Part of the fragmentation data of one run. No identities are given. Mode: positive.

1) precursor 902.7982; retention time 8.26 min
strong (>30%): 184.0737 815.6998
medium (5-30%): 843.6116 844.6743

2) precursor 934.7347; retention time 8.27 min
strong (>30%): 876.6794
medium (5-30%): 934.7354 184.0743 881.7559 904.6433
weak (<5%): 816.7074 874.6266 816.6797

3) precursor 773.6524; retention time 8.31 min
strong (>30%): 773.6492 632.6310
medium (5-30%): 614.6212 755.6360 264.2681
weak (<5%): 184.0747 712.5995 392.3886

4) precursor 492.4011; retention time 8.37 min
strong (>30%): 102.1286 475.2975 363.1717
medium (5-30%): 307.1075 419.2344 251.0452 492.3966
weak (<5%): 60.0830 369.0090

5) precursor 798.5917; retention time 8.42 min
strong (>30%): 391.2842
medium (5-30%): 798.6013 149.0242 279.1557 167.0329
weak (<5%): 408.3120 261.1523 739.4786 184.0736

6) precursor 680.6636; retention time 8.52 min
strong (>30%): 680.6627 663.4521
medium (5-30%): 381.3000 607.3895 59.0632 495.2615 551.3329 603.5305 604.5986
weak (<5%): 670.6002

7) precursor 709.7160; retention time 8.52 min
strong (>30%): 709.7189 88.1131
medium (5-30%): 604.6053 622.6089 264.2689 431.3545
weak (<5%): 586.5919 282.2806 594.5669 630.6149

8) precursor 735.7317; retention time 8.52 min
strong (>30%): 735.7315 88.1138 630.6188
medium (5-30%): 648.6272 264.2691 600.6235
weak (<5%): 282.2794 604.5966 612.6295 184.0728

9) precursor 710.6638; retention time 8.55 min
strong (>30%): 88.1122 605.5912 710.6602 623.6068
medium (5-30%): 692.5553 669.2430 620.5007 605.5790 264.2613 675.5889

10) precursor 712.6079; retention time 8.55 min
strong (>30%): 677.5715 712.6053
medium (5-30%): 605.5474 339.2878 413.3248 267.2690
weak (<5%): 265.2453

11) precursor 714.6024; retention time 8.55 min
strong (>30%): 369.3498 714.5964 679.5672
medium (5-30%): 607.5438 324.3153 161.1311 628.6465 147.1148 339.2846
weak (<5%): 413.3069

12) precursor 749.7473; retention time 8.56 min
strong (>30%): 749.7462 102.1287
medium (5-30%): 430.3310 430.3409 631.6225 630.6262 629.5634 588.6420 689.4727 632.6143

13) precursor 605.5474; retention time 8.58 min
strong (>30%): 605.5468
weak (<5%): 237.2411 264.2737 265.2708 279.1198 575.5817 236.2332 236.2455 149.1322 267.2656

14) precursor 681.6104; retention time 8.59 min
strong (>30%): 664.4563
medium (5-30%): 608.3945 552.3320 496.2704 576.5015 604.5340 59.0631 384.3186 407.3194 408.3290

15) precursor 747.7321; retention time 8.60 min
strong (>30%): 630.6154 648.6321
medium (5-30%): 747.7332 262.2527 432.3548 264.2682 687.5797 451.3729 433.3495 612.6181

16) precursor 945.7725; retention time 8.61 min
strong (>30%): 945.7784
weak (<5%): 928.7173 858.7141 885.5621 910.7154 672.5018 604.5259 860.6211 555.4003 59.0634

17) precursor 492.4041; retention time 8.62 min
strong (>30%): 102.1292
medium (5-30%): 363.1743 475.2953 307.1081 419.2369
weak (<5%): 492.4022 60.0824 251.0475 475.3527 88.1146

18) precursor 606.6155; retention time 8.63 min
strong (>30%): 606.6135 588.6065 266.2835
medium (5-30%): 340.3585
weak (<5%): 284.3010 509.3914 266.3038

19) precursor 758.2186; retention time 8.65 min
strong (>30%): 758.2186
medium (5-30%): 281.0521 503.1053 429.0893 341.0178 355.0706 415.0371
weak (<5%): 299.0637 221.0839 359.0284

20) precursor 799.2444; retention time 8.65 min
strong (>30%): 799.2446
medium (5-30%): 391.2830 59.0624
weak (<5%): 149.0223 59.0758 391.2618 167.0316 577.5146 61.0787

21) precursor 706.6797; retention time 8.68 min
strong (>30%): 706.6835
medium (5-30%): 689.5725 59.0640 385.3403 411.3474 339.2936 461.3556 407.3121 591.5574 601.5115

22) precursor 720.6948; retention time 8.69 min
strong (>30%): 720.6967 579.5347
medium (5-30%): 605.5643 88.1141 391.2924 59.0623 184.0785 149.0263
weak (<5%): 313.1454 381.3133

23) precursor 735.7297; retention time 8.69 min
strong (>30%): 735.7290 618.6171 88.1136
medium (5-30%): 630.6159 264.2709 644.6166 262.2514 600.6059 636.6126 718.5049

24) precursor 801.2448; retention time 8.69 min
strong (>30%): 184.0737
medium (5-30%): 59.0631

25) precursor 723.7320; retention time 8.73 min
strong (>30%): 723.7287
medium (5-30%): 88.1131 618.6150 636.6290 370.3544
weak (<5%): 264.2673 706.4982 600.6031 369.3515 706.5275

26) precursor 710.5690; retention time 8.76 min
strong (>30%): 633.5233 577.4615
medium (5-30%): 710.5691 575.4415 311.1657 521.4026
weak (<5%): 669.2270 219.1753 559.4613 615.5118

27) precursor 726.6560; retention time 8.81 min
strong (>30%): 726.6462 668.6190
medium (5-30%): 523.4741 88.1133 365.2420 691.5665 297.2805 590.3831 685.4248 370.3658

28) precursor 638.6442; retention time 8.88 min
strong (>30%): 638.6410 620.6285
medium (5-30%): 354.3698 284.2951 621.3150 266.2825
weak (<5%): 302.2995 621.2950 602.6067 603.5339

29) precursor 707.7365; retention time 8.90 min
strong (>30%): 88.1132 644.6349 592.5366 690.7340 690.5671 648.5568
medium (5-30%): 620.5226 610.5364 184.0738 588.3697

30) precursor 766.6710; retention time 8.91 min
strong (>30%): 88.1136 102.1289 184.0684 749.5060 581.5374 580.5421 625.5231 581.5256 579.5205 706.5780

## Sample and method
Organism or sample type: Homo sapiens
Study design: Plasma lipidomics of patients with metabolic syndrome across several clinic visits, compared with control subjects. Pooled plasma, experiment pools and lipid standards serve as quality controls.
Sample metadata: material: plasma; clinical group: control
Dataset: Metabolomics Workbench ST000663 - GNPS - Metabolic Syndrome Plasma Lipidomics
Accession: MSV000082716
